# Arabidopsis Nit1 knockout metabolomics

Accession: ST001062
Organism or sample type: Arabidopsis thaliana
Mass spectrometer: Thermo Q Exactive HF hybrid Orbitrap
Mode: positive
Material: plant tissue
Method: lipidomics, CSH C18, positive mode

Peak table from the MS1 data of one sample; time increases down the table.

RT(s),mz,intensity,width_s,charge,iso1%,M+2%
578,133.5935,3.7e5,4,-,-,-
578,383.3314,4.1e5,4,1,28,-
578,353.3054,3.8e5,4,-,-,-
580,409.3835,9.5e5,6,1,30,-
580,687.6067,4.1e5,2,1,49,-
580,325.2211,3.5e5,47,-,-,-
581,876.7149,2.4e6,5,-,-,-
581,873.7658,3.6e5,4,-,-,-
581,131.1626,2.5e6,37,-,-,-
581,214.1022,1.4e6,7,-,-,-
581,214.1451,3.4e5,13,-,-,-
582,875.7116,4.1e6,4,-,-,-
582,877.7183,8.8e5,4,-,-,-
582,279.1455,4.1e5,12,-,-,-
582,130.1615,4.0e5,4,-,-,-
582,891.6850,3.6e5,5,-,-,-
583,994.8604,8.1e5,5,1,68,26
583,999.8160,8.0e5,3,1,62,29
583,917.7012,4.3e5,5,1,79,18
583,704.6360,4.0e5,3,1,49,-
584,1041.8262,4.2e5,15,1,61,-
584,709.5905,3.6e5,4,1,54,-
585,927.7432,5.1e5,5,-,-,-
585,171.1494,4.7e5,167,-,-,-
585,214.1019,1.3e6,23,-,-,-
585,922.7876,9.4e5,5,1,67,-
586,214.1091,4.6e5,8,-,-,-
587,928.7462,4.0e5,5,-,-,-
588,149.0202,6.5e5,5,-,-,-
590,682.6512,1.9e6,5,1,63,15
590,163.1331,1.8e6,17,-,-,-
590,966.8288,6.2e5,4,1,78,26
590,323.1971,5.3e5,19,1,22,-
590,971.7825,4.5e5,5,1,71,-
590,852.7961,4.4e5,4,1,65,20
590,303.1475,4.0e5,34,-,-,-
590,691.4190,3.3e5,7,1,49,-
591,279.1740,4.1e5,13,-,-,-
591,230.1406,3.8e5,33,-,-,-
591,687.6068,8.5e5,5,1,53,-
592,209.0812,1.3e6,6,1,17,-
592,191.0707,1.1e6,6,-,-,-
592,167.0342,5.0e5,7,-,-,-
594,812.7297,1.3e6,4,1,64,22
594,817.6849,7.0e5,4,1,67,19
594,545.5094,6.8e5,4,1,44,8
594,690.6201,5.5e5,4,1,62,-
594,411.7862,4.2e5,4,2,59,-
594,395.3679,3.5e5,4,-,-,-
594,695.5753,8.1e5,4,1,57,19
595,1142.3701,1.7e6,4,1,114,-
595,170.0967,3.3e5,61,-,-,-
595,214.0709,4.9e5,3,-,-,-
595,704.6354,3.9e5,4,1,63,-
595,214.0346,3.9e5,8,-,-,-
596,129.1025,4.9e5,13,-,-,-
597,709.5910,8.3e5,4,1,67,-
599,130.1615,4.9e5,10,-,-,-
599,477.4462,3.7e5,4,-,-,-
600,774.7136,4.2e5,4,1,54,-
600,135.0840,3.4e5,29,-,-,-
601,817.6847,8.9e5,4,1,53,-
601,214.0804,1.7e6,12,-,-,-
601,214.1444,3.4e5,5,-,-,-
601,545.5092,2.2e6,5,1,45,13
601,812.7288,3.7e5,4,-,-,-
602,279.1454,4.2e5,54,-,-,-
602,214.0743,5.6e5,19,-,-,-
603,877.7273,3.1e6,4,1,57,18
603,851.7116,7.0e5,3,1,52,-
604,846.7560,1.2e6,3,1,51,17
604,839.6696,4.6e5,4,1,53,-
604,834.7140,1.6e6,4,1,61,23
604,899.7908,1.5e6,7,1,40,-
604,903.7429,1.4e6,7,-,-,-
604,905.7499,3.7e5,4,-,-,-
605,279.1741,3.8e5,3,-,-,-
606,898.7876,2.5e6,5,-,-,-
606,131.1626,2.5e6,4,-,-,-
606,904.7463,8.6e5,5,-,-,-
606,214.0743,6.4e5,15,-,-,-
606,247.1669,6.1e5,105,-,-,-
606,214.1092,3.9e5,18,-,-,-
606,1014.8292,1.8e6,5,-,-,-
606,683.5752,7.7e5,4,1,58,-
606,1016.8360,5.9e5,4,1,32,-
606,383.3678,5.4e5,4,1,28,-
606,214.0323,4.2e5,12,-,-,-
607,747.6089,3.6e5,8,-,-,-
607,1022.8914,6.5e5,4,1,64,-
607,678.6201,6.3e5,4,1,51,-
608,1019.7845,1.3e6,5,1,76,-
608,1015.8327,1.2e6,5,-,-,-
609,924.8029,8.1e5,5,1,66,-
609,1027.8466,6.3e5,6,1,70,27
609,930.7607,4.2e5,4,-,-,-
610,929.7582,4.9e5,5,-,-,-
611,686.6463,2.6e6,4,1,44,13
611,691.6016,5.9e5,4,1,45,-
611,579.2940,5.5e5,7,-,-,-
